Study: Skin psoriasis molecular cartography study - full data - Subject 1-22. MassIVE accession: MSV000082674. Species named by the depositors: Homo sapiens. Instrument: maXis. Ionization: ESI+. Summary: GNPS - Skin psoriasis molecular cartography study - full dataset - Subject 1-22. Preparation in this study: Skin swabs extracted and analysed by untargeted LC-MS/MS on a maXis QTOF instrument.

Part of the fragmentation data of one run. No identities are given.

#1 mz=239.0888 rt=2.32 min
+++ (>50%):
239.087
++ (10-50%):
86.094, 107.083, 127.079, 163.072, 221.192
+ (<10%):
85.097, 107.902, 125.056, 155.037, 203.130, 220.134, 221.125, 221.162, 223.147, 231.041

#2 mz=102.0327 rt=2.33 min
+++ (>50%):
79.019, 88.024, 99.533

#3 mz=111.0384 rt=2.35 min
+++ (>50%):
96.009, 97.027, 100.010, 100.030

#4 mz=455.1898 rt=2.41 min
+++ (>50%):
239.089
++ (10-50%):
229.162, 240.092
+ (<10%):
120.078, 127.088, 136.071, 181.067, 225.049, 225.133, 239.017, 239.130, 241.098, 241.148, 243.112, 249.094, 255.043, 259.098, 276.970, 279.071, 283.107, 286.109, 290.087, 298.184, 304.118, 305.103, 325.045, 327.145, 345.174, 357.185, 381.215, 401.212, 418.253, 430.134, 438.082, 449.979, 452.246

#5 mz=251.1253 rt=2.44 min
+++ (>50%):
251.124
++ (10-50%):
86.096, 117.084, 148.053, 175.132, 176.099, 183.033, 187.138, 189.126, 215.123, 216.756, 232.127, 233.103, 235.041
+ (<10%):
158.079, 207.142, 235.117, 245.010

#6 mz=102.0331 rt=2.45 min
+++ (>50%):
88.022
++ (10-50%):
79.018, 91.023, 97.029

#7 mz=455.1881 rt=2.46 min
+++ (>50%):
239.088
++ (10-50%):
215.129, 240.092, 241.143
+ (<10%):
113.880, 129.103, 135.082, 163.039, 175.187, 181.075, 199.138, 199.177, 207.125, 212.121, 227.064, 233.085, 241.102, 267.117, 268.118, 271.095, 278.128, 294.154, 300.995, 323.137, 323.673, 327.181, 337.166, 345.019, 352.220, 360.993, 361.726, 377.699, 415.196, 445.738, 453.126, 453.233

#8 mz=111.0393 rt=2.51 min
+++ (>50%):
87.004, 88.024, 96.009, 99.011, 100.030, 108.013
++ (10-50%):
95.894
+ (<10%):
88.070

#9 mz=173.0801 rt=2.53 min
+++ (>50%):
173.080
++ (10-50%):
94.071, 111.046, 112.086, 113.060, 122.027, 127.103, 128.019, 129.054, 130.962, 132.100, 137.112, 139.985, 152.014, 155.074, 155.104, 157.082

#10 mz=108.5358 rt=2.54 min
+++ (>50%):
98.512
++ (10-50%):
87.004, 88.507, 97.509, 99.015

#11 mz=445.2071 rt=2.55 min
+++ (>50%):
247.129, 265.145
++ (10-50%):
112.048, 117.095, 128.091, 129.102, 158.079, 175.079, 189.027, 190.093, 193.082, 194.118, 199.110, 201.118, 201.140, 213.075, 217.101, 218.145, 219.136, 233.082, 235.132, 258.061, 258.158, 266.143, 284.192, 291.114, 330.125, 340.195, 378.754, 391.063, 397.212, 399.664, 400.105, 427.734, 440.244, 445.209

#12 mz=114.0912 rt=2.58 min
+++ (>50%):
114.092
++ (10-50%):
84.252

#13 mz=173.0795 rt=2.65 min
+++ (>50%):
173.083
++ (10-50%):
99.084, 101.059, 111.042, 113.965, 126.105, 138.063, 139.077, 143.107, 152.071, 154.093, 155.072, 155.109, 160.082, 163.034

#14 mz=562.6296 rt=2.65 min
+++ (>50%):
120.080, 121.082, 136.073, 337.111, 348.028, 394.199, 498.267, 519.500, 545.745
++ (10-50%):
86.096, 120.102, 129.101, 181.093, 245.050, 258.138, 260.116, 266.068, 268.128, 273.148, 283.154, 305.093, 315.116, 327.224, 329.162, 341.678, 365.099, 376.182, 385.153, 417.253, 437.222, 488.157, 507.946, 524.314, 557.750, 559.343, 560.293

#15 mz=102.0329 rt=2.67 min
+++ (>50%):
88.025
++ (10-50%):
79.024, 97.027, 100.032

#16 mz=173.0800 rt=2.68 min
+++ (>50%):
111.042, 111.078, 112.052, 139.027, 155.070, 156.113, 163.067
++ (10-50%):
109.970, 111.112, 120.083, 127.081, 129.092, 136.930, 155.110, 155.845, 157.091

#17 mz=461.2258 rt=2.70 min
+++ (>50%):
104.053, 120.065, 253.090, 301.223, 320.192, 431.756, 449.485, 455.257, 458.712, 459.252
++ (10-50%):
102.060, 110.071, 120.081, 129.105, 140.068, 146.074, 147.065, 201.129, 208.104, 217.113, 226.121, 236.085, 246.206, 249.113, 261.165, 274.184, 299.167, 329.194, 348.740, 350.163, 351.135, 377.861, 388.191, 441.116, 451.959, 461.226

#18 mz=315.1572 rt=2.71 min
+++ (>50%):
149.061, 176.083, 205.101, 279.141
++ (10-50%):
120.083, 125.090, 127.041, 129.049, 131.051, 131.076, 132.057, 137.095, 142.070, 150.058, 151.031, 162.116, 178.999, 179.074, 211.071, 211.109, 225.090, 237.112, 238.089, 245.116, 259.107, 265.155, 269.106, 269.246, 279.094, 281.138, 297.134, 297.169, 299.125, 299.187, 305.103, 313.153

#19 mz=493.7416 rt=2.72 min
+++ (>50%):
120.083, 279.171, 293.135
++ (10-50%):
159.095, 186.120, 191.028, 225.098, 226.094, 229.114, 231.111, 239.087, 240.164, 247.090, 251.131, 253.094, 253.132, 279.140, 281.148, 291.121, 295.137, 297.153, 305.086, 306.087, 307.100, 315.159, 321.125, 365.103, 374.145, 443.253, 456.743, 467.478, 473.514, 474.280, 487.107, 489.206, 490.853

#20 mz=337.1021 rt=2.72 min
+++ (>50%):
337.098
++ (10-50%):
135.057, 145.047, 151.048, 155.099, 159.005, 163.039, 167.074, 198.085, 207.112, 214.159, 217.104, 221.029, 221.148, 222.130, 223.100, 226.130, 227.157, 233.110, 237.060, 249.072, 265.126, 277.079, 287.108, 297.131, 313.050, 318.136, 319.144, 321.089, 325.235, 331.210, 335.078
+ (<10%):
268.151, 309.071

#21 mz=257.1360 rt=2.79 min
+++ (>50%):
257.134
++ (10-50%):
99.044, 105.048, 117.056, 144.105, 157.058, 158.975, 175.108, 179.103, 181.117, 183.067, 193.083, 217.075, 221.875, 228.152, 234.082, 235.105, 239.145, 240.124, 241.148
+ (<10%):
212.115

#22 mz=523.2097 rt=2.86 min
+++ (>50%):
307.111
++ (10-50%):
220.068, 238.078, 308.114
+ (<10%):
90.987, 99.044, 120.085, 137.942, 157.103, 169.047, 174.065, 191.080, 199.062, 200.070, 207.099, 219.102, 220.106, 221.072, 225.150, 237.096, 238.233, 239.083, 240.099, 244.090, 245.097, 280.098, 280.154, 295.150, 306.880, 308.165, 311.178, 340.202, 420.768, 503.302, 504.301, 520.337

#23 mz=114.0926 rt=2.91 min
+++ (>50%):
114.092
++ (10-50%):
94.060

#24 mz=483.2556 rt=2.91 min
+++ (>50%):
181.051, 267.157
++ (10-50%):
86.098, 137.063, 151.040, 155.069, 164.112, 169.133, 172.971, 189.104, 199.066, 207.062, 239.087, 239.149, 251.109, 262.079, 265.137, 267.124, 268.165, 270.147, 279.137, 311.137, 320.182, 343.113, 358.162, 359.687, 373.123, 374.211, 402.196, 408.138, 410.274, 422.107, 444.916, 468.299, 470.047, 479.255

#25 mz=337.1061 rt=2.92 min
+++ (>50%):
337.110
++ (10-50%):
83.054, 86.105, 110.066, 120.076, 157.118, 181.049, 189.093, 190.018, 190.037, 197.119, 221.177, 238.086, 242.088, 249.106, 257.073, 267.153, 273.096, 273.158, 275.133, 277.099, 314.099, 321.310, 335.203
+ (<10%):
309.162

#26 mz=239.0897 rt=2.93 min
+++ (>50%):
239.089
++ (10-50%):
167.167, 192.101
+ (<10%):
92.008, 104.977, 107.941, 120.083, 123.097, 151.077, 153.127, 163.115, 166.107, 175.119, 181.083, 187.108, 193.112, 195.097, 197.076, 205.089, 205.124, 207.145, 208.073, 220.095, 221.075, 221.123, 223.118, 223.139, 223.168

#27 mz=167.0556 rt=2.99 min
+++ (>50%):
167.057
++ (10-50%):
133.014, 149.044, 150.046, 151.022
+ (<10%):
84.958, 93.091, 98.979, 107.079, 109.061, 120.043, 120.078, 122.911, 123.832, 123.874, 125.986, 126.101, 127.043, 131.069, 135.076, 148.988, 149.960, 150.184, 151.043, 151.091, 152.024, 157.066, 157.138, 160.125

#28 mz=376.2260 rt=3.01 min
+++ (>50%):
217.134, 219.142, 245.130
++ (10-50%):
83.046, 104.055, 109.096, 137.063, 157.061, 157.083, 159.060, 167.069, 169.136, 171.120, 181.045, 191.119, 207.099, 216.109, 223.133, 227.079, 232.106, 233.061, 244.102, 245.162, 245.190, 260.158, 263.142, 275.139, 278.099, 293.020, 301.081, 305.172, 314.970, 320.142, 337.002, 350.215, 355.027

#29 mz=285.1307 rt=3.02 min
+++ (>50%):
285.130
++ (10-50%):
205.192
+ (<10%):
99.044, 107.083, 119.080, 137.097, 141.128, 153.107, 166.096, 169.102, 181.085, 196.097, 207.139, 211.800, 227.084, 239.149, 251.123, 265.145, 267.162, 269.148, 269.176, 278.254, 282.044

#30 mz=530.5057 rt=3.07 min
+++ (>50%):
181.048, 267.157
++ (10-50%):
93.073, 102.056, 110.072, 117.076, 120.080, 122.036, 126.068, 129.092, 166.083, 182.054, 199.104, 205.132, 207.010, 219.112, 230.114, 253.091, 263.113, 264.141, 285.134, 295.137, 309.163, 321.139, 343.101, 357.132, 358.113, 387.141, 423.227, 448.710, 475.862, 482.480, 484.478, 501.342, 525.279, 528.244

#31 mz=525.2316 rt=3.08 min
+++ (>50%):
129.103, 137.059, 163.074, 164.077, 181.048, 267.153, 327.159, 328.167
++ (10-50%):
74.982, 99.092, 133.063, 133.089, 138.065, 151.075, 182.052, 185.081, 191.105, 203.112, 207.090, 210.157, 220.096, 221.121, 227.180, 268.164, 283.111, 285.134, 295.133, 296.136, 326.171, 344.856, 345.171, 440.177, 457.252, 463.707, 487.585, 493.211

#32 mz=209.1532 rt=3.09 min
+++ (>50%):
107.088, 149.059, 151.110, 179.079, 185.107, 191.138, 209.151
++ (10-50%):
99.040, 109.099, 110.106, 124.080, 127.114, 127.119, 127.126, 131.044, 135.080, 137.095, 145.026, 150.065, 151.026, 151.085, 163.074, 167.041, 167.066, 167.141, 169.053, 174.135, 177.066, 185.031, 186.082, 189.985, 191.105, 192.142, 193.125, 194.059, 199.082

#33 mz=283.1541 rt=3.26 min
+++ (>50%):
283.151
++ (10-50%):
89.057, 99.046, 100.044, 102.125, 109.063, 112.056, 125.059, 126.057, 133.082, 135.076, 140.077, 151.111, 158.995, 161.055, 161.098, 165.088, 183.104, 197.084, 201.129, 229.117, 229.138, 230.153, 239.133, 265.135, 265.190, 267.133, 279.054, 281.150
+ (<10%):
211.236, 247.243

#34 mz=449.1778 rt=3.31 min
+++ (>50%):
233.079, 239.086
++ (10-50%):
89.057, 107.073, 136.080, 141.093, 153.124, 155.074, 158.121, 161.936, 166.089, 166.119, 167.100, 221.088, 224.980, 234.084, 235.080, 236.087, 239.121, 240.096, 271.151, 275.116, 302.145, 311.947, 317.080, 323.201, 325.073, 340.129, 351.087, 359.190, 371.232, 394.234, 395.281, 411.236, 433.132, 447.196

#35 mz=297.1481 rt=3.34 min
+++ (>50%):
279.140, 297.144
++ (10-50%):
86.098, 105.032, 107.049, 108.053, 109.117, 114.091, 115.097, 123.079, 125.094, 133.063, 134.070, 143.091, 163.196, 165.099, 179.106, 190.065, 191.083, 191.108, 194.977, 195.144, 203.102, 204.092, 205.059, 205.101, 206.071, 220.088, 225.091, 239.233, 251.104, 257.073, 261.166, 263.166, 277.149, 279.197

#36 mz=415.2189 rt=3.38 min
+++ (>50%):
233.078
++ (10-50%):
111.120, 233.122, 238.752, 241.204, 396.237, 404.028
+ (<10%):
113.052, 142.984, 147.080, 156.133, 178.120, 206.133, 208.090, 234.085, 234.143, 235.087, 236.075, 240.127, 242.134, 247.997, 258.151, 261.130, 266.179, 285.148, 304.142, 315.175, 325.163, 346.168, 362.074, 367.237, 369.167, 383.222, 395.210, 400.221, 413.158

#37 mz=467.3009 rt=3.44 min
+++ (>50%):
95.046, 110.070, 140.070, 171.036, 174.081, 177.108, 186.125, 193.193, 197.090, 205.092, 221.115, 239.096, 241.120, 251.096, 252.074, 253.142, 265.141, 265.167, 266.149, 267.146, 283.150, 320.106, 335.157, 340.220, 365.190, 365.684, 382.851, 383.185, 387.834, 415.237, 429.227, 433.212, 449.257, 458.799, 465.256, 465.523

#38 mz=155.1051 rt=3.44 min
+++ (>50%):
81.071, 109.101, 131.974, 137.133
++ (10-50%):
127.094, 137.093

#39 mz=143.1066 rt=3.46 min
+++ (>50%):
125.096, 143.109
++ (10-50%):
79.961, 82.040, 97.033, 97.099, 102.036, 120.019, 125.059
+ (<10%):
102.010

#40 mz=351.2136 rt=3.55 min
+++ (>50%):
351.213
++ (10-50%):
107.085, 123.039, 141.093, 165.104, 200.051, 200.992, 201.129, 204.114, 209.141, 211.123, 229.051, 235.090, 263.161, 266.136, 275.017, 277.701, 278.105, 283.087, 287.081, 289.092, 293.147, 309.183, 313.177, 317.161, 325.098, 329.078, 329.194, 331.043, 333.104, 333.211, 333.300, 334.241, 335.208, 349.163, 349.198
